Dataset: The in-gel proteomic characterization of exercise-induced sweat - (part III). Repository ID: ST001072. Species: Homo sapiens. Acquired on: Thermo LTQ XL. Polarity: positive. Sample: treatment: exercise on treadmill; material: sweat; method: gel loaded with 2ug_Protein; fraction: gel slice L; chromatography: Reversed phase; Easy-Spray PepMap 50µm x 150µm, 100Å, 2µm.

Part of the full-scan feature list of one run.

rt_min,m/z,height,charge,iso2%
61.89,1088.770,1.0e4,-,-
61.89,852.213,1.0e4,-,-
61.89,1108.974,9.7e3,-,-
61.89,1005.159,9.7e3,-,-
61.89,1360.588,9.6e3,-,-
61.89,1229.859,9.4e3,3,-
61.89,1385.592,8.2e3,-,-
61.89,837.979,7.8e3,-,-
61.89,1008.431,6.4e3,-,-
61.89,1110.377,6.1e3,-,-
62.02,1006.796,5.9e4,-,-
62.02,907.226,5.5e4,-,-
62.02,837.517,5.4e4,1,-
62.02,1006.978,5.2e4,-,-
62.02,1107.475,5.1e4,-,-
62.02,1006.887,4.7e4,-,-
62.02,989.610,4.5e4,-,-
62.02,837.594,4.4e4,1,-
62.02,1107.274,4.4e4,2,-
62.02,1107.574,4.2e4,-,-
62.02,922.813,4.0e4,3,-
62.02,837.748,4.0e4,1,-
62.02,923.064,3.9e4,-,-
62.02,989.700,3.9e4,-,-
62.02,1230.415,3.9e4,-,-
62.02,1383.841,3.7e4,-,-
62.02,1230.082,3.7e4,-,-
62.02,1007.068,3.7e4,-,-
62.02,837.671,3.6e4,1,-
62.02,1006.613,3.6e4,-,-
62.02,989.519,3.5e4,-,-
62.02,1107.374,3.3e4,-,-
62.02,1107.174,3.3e4,2,-
62.02,1384.342,3.1e4,-,-
62.02,922.897,3.0e4,-,-
62.02,907.059,3.0e4,3,-
62.02,837.363,3.0e4,-,-
62.02,1007.160,2.9e4,1,-
62.02,777.766,2.8e4,1,-
62.02,837.440,2.8e4,-,-
62.02,922.979,2.8e4,3,-
62.02,837.285,2.7e4,-,-
62.02,907.559,2.6e4,1,-
62.02,1005.342,2.6e4,-,-
62.02,1229.971,2.5e4,3,-
62.02,906.975,2.2e4,3,-
62.02,837.825,2.1e4,1,-
62.02,921.730,2.1e4,1,-
62.02,777.694,2.1e4,-,-
62.02,1006.522,2.1e4,-,-
62.02,777.837,2.1e4,1,-
62.02,1088.269,2.1e4,-,-
62.02,989.882,2.0e4,-,-
62.02,777.909,2.0e4,-,-
62.02,851.905,1.9e4,-,-
62.02,1107.073,1.8e4,-,-
62.02,921.647,1.8e4,1,-
62.02,1088.470,1.8e4,-,-
62.02,852.135,1.7e4,-,-
62.02,1383.590,1.7e4,2,-
62.02,851.982,1.5e4,-,-
62.02,1209.523,1.4e4,-,-
62.02,777.552,1.4e4,2,-
62.02,906.894,1.4e4,-,-
62.02,778.981,1.3e4,-,-
62.02,1108.675,1.2e4,-,-
62.02,852.290,1.2e4,-,-
62.02,908.307,1.1e4,3,-
62.02,1228.304,1.1e4,-,-
62.02,837.209,1.1e4,-,-
62.02,924.480,9.5e3,-,-
62.02,908.392,9.5e3,3,-
62.02,1109.075,8.8e3,-,-
62.02,839.977,7.4e3,-,-
62.02,852.445,7.3e3,-,-
62.02,909.644,6.7e3,-,-
62.02,991.247,5.9e3,-,-
62.02,909.393,4.3e3,3,-
62.02,979.693,3.8e3,-,-
62.02,839.132,3.4e3,-,-
62.35,402.981,1.1e3,-,-
62.48,433.080,1.2e3,-,-
62.61,507.100,6.5e2,-,-
62.81,374.831,1.3e3,-,-
62.97,685.203,8.7e2,-,-
62.97,402.963,6.4e2,-,-
63.03,549.021,7.4e2,-,-
63.10,755.247,1.1e3,-,-
63.10,727.161,1.1e3,-,-
63.14,360.806,7.8e2,-,-
63.14,392.840,7.7e2,-,-
63.17,409.440,8.6e2,-,-
63.21,395.350,8.5e2,-,-
63.25,384.916,9.8e2,-,-
63.27,374.904,7.4e2,-,-
63.29,351.894,8.7e2,-,-
63.32,399.004,1.0e3,-,-
63.38,476.999,8.9e2,-,-
63.43,893.226,8.9e2,-,-
